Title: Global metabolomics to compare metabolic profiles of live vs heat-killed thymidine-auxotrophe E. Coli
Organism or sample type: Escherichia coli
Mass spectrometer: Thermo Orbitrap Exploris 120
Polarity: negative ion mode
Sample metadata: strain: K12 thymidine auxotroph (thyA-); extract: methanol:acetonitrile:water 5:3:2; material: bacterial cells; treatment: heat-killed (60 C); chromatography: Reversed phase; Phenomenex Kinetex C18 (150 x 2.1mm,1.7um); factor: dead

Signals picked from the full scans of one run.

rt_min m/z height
3.72 429.214 5.9e5
3.72 351.203 5.9e5
3.72 473.385 5.7e5
3.72 210.842 3.2e5
3.72 617.482 3.0e5
3.72 417.341 2.8e5
3.72 449.294 2.5e5
3.72 284.775 2.4e5
3.72 169.834 1.9e5
3.72 212.839 1.6e5
3.72 173.046 1.5e5
3.72 175.043 1.4e5
3.72 461.349 1.3e5
3.72 203.093 1.3e5
3.72 189.059 1.3e5
3.72 313.114 1.3e5
3.72 97.328 1.3e5
3.72 411.170 1.2e5
3.72 121.944 9.9e4
3.72 227.041 9.8e4
3.72 207.106 8.0e4
3.73 187.098 4.5e5
3.73 239.094 3.2e5
3.73 166.994 2.5e5
3.73 173.082 2.4e5
3.73 119.947 1.7e5
3.73 170.046 1.6e5
3.73 401.130 1.4e5
3.73 306.197 1.3e5
3.73 282.778 1.3e5
3.73 166.837 1.1e5
3.73 269.249 1.1e5
3.73 216.051 1.1e5
3.73 565.227 1.1e5
3.73 85.029 1.1e5
3.73 100.991 1.0e5
3.73 243.124 8.3e4
3.73 211.127 7.8e4
3.73 208.935 4.9e5
3.73 266.804 4.9e5
3.73 195.906 3.5e5
3.73 208.845 2.3e5
3.73 281.129 1.7e5
3.73 229.072 1.3e5
3.73 187.061 1.3e5
3.73 301.166 8.1e4
3.73 402.689 7.2e4
3.73 175.061 6.9e4
3.73 164.083 6.3e4
3.73 71.014 6.1e4
3.73 601.323 6.0e4
3.73 164.840 4.7e5
3.73 165.837 2.8e5
3.73 210.931 2.5e5
3.73 326.760 2.5e5
3.73 328.757 2.0e5
3.73 138.971 2.0e5
3.73 166.835 1.6e5
3.73 192.911 1.2e5
3.73 330.754 1.1e5
3.73 129.994 1.1e5
3.73 189.077 1.0e5
3.73 168.832 9.8e4
3.73 442.677 9.8e4
3.73 201.113 9.1e4
3.73 257.819 8.3e4
3.73 128.999 8.1e4
3.73 212.104 7.5e4
3.73 458.651 7.1e4
3.73 520.604 6.4e4
3.73 173.064 5.7e4
3.74 270.798 4.8e5
3.74 162.842 4.6e5
3.74 122.072 3.1e5
3.74 163.840 2.9e5
3.74 316.890 2.2e5
3.74 223.020 1.8e5
3.74 272.795 1.8e5
3.74 444.674 1.6e5
3.74 204.051 1.4e5
3.74 560.591 1.3e5
3.74 324.763 1.2e5
3.74 234.976 1.1e5
3.74 384.718 1.1e5
3.74 460.648 9.2e4
3.74 450.263 9.2e4
3.74 215.129 8.4e4
3.74 202.946 8.2e4
3.74 388.712 7.2e4
3.74 102.957 6.5e4
3.74 162.931 6.4e4
3.74 576.565 6.0e4
3.74 195.811 5.9e4
3.74 196.902 6.0e5
3.74 256.922 5.6e5
3.74 298.878 5.5e5
3.74 237.916 4.8e5
3.74 254.927 4.8e5
3.74 354.861 4.5e5
3.74 319.884 3.8e5
